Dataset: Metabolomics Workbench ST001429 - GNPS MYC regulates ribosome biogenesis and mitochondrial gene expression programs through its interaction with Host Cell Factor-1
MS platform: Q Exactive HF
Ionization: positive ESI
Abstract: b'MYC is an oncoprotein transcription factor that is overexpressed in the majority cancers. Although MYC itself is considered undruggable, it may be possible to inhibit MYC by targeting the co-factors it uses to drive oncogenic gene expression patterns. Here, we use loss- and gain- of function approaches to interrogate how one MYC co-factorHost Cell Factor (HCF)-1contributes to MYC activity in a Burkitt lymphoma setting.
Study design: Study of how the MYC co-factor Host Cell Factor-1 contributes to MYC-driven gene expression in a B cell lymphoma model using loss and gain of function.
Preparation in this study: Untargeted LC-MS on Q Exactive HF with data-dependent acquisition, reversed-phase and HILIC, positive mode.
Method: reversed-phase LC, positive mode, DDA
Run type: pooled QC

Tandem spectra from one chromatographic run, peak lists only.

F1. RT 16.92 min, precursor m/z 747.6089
| m/z | rel. int. |
|---|---|
| 184.0734 | 999 |
| 185.0771 | 130 |
| 86.0965 | 108 |
| 125.0001 | 60 |
| 207.9719 | 55 |
| 60.0811 | 37 |
| 195.9658 | 20 |
| 99.0440 | 18 |
| 184.8255 | 17 |
| 112.8552 | 17 |

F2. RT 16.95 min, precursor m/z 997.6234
| m/z | rel. int. |
|---|---|
| 518.3224 | 999 |
| 146.9818 | 227 |
| 459.2490 | 195 |
| 313.2743 | 155 |
| 86.0966 | 83 |
| 184.0738 | 55 |
| 71.0854 | 18 |
| 210.0164 | 18 |
| 257.2499 | 17 |
| 475.2095 | 15 |
| 496.3458 | 15 |
| 81.0700 | 14 |
| 95.0855 | 13 |
| 109.1018 | 11 |
| 83.0853 | 11 |
| 519.3228 | 11 |

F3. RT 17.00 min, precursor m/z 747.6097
| m/z | rel. int. |
|---|---|
| 184.0733 | 999 |
| 185.0768 | 140 |
| 86.0964 | 113 |
| 303.9066 | 35 |
| 124.9994 | 30 |
| 408.4731 | 26 |
| 180.0923 | 25 |
| 60.0809 | 23 |
| 60.0490 | 23 |
| 129.1295 | 22 |

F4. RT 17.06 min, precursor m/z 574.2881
| m/z | rel. int. |
|---|---|
| 574.2887 | 999 |
| 167.9801 | 324 |
| 124.9375 | 322 |
| 207.8301 | 135 |
| 513.2365 | 119 |
| 142.9484 | 74 |
| 185.9913 | 68 |
| 416.3799 | 35 |
| 266.0799 | 34 |
| 383.8329 | 34 |

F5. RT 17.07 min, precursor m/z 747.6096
| m/z | rel. int. |
|---|---|
| 184.0735 | 999 |
| 185.0770 | 141 |
| 86.0964 | 106 |
| 124.9997 | 45 |
| 60.0809 | 28 |
| 747.5986 | 26 |
| 220.0675 | 16 |
| 593.5811 | 15 |
| 602.2528 | 15 |
| 353.0839 | 14 |
| 72.9094 | 12 |
| 94.8577 | 12 |

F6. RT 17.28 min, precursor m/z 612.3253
| m/z | rel. int. |
|---|---|
| 544.3377 | 999 |
| 146.9818 | 392 |
| 485.2635 | 331 |
| 339.2895 | 184 |
| 86.0966 | 141 |
| 209.0453 | 73 |
| 69.0700 | 32 |
| 604.4180 | 27 |
| 474.0556 | 26 |
| 385.2782 | 26 |
| 71.0856 | 26 |
| 95.0853 | 24 |
| 119.9379 | 22 |

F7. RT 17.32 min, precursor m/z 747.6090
| m/z | rel. int. |
|---|---|
| 184.0734 | 999 |
| 185.0770 | 138 |
| 86.0966 | 121 |
| 747.6067 | 40 |
| 60.0810 | 39 |
| 125.0003 | 37 |
| 188.2192 | 21 |
| 498.9857 | 20 |

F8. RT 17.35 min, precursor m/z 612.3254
| m/z | rel. int. |
|---|---|
| 544.3373 | 999 |
| 146.9818 | 368 |
| 485.2636 | 368 |
| 339.2915 | 185 |
| 86.0966 | 160 |
| 132.0085 | 65 |
| 305.0613 | 57 |

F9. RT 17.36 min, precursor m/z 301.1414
| m/z | rel. int. |
|---|---|
| 301.1413 | 999 |
| 240.0996 | 160 |
| 214.9905 | 67 |
| 280.2355 | 55 |
| 123.9552 | 53 |

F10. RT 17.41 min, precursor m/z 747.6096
| m/z | rel. int. |
|---|---|
| 184.0735 | 999 |
| 185.0771 | 149 |
| 86.0964 | 128 |
| 385.2723 | 41 |
| 125.0000 | 39 |
| 87.0995 | 28 |
| 747.6011 | 25 |
| 61.9785 | 23 |
| 242.1830 | 22 |
| 186.8236 | 22 |
| 220.1324 | 20 |

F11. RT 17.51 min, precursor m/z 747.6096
| m/z | rel. int. |
|---|---|
| 184.0734 | 999 |
| 185.0769 | 139 |
| 86.0965 | 129 |
| 124.9995 | 49 |
| 747.6043 | 29 |
| 60.0810 | 28 |
| 261.1233 | 21 |
| 713.9629 | 20 |
| 141.8144 | 19 |
| 649.5789 | 17 |
| 191.8251 | 17 |
| 52.0561 | 15 |

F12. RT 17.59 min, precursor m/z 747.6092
| m/z | rel. int. |
|---|---|
| 184.0734 | 999 |
| 185.0770 | 159 |
| 86.0966 | 109 |
| 208.1503 | 61 |
| 125.0000 | 53 |
| 60.0811 | 30 |
| 104.1074 | 23 |
| 392.1545 | 18 |
| 54.9240 | 18 |
| 121.8494 | 15 |
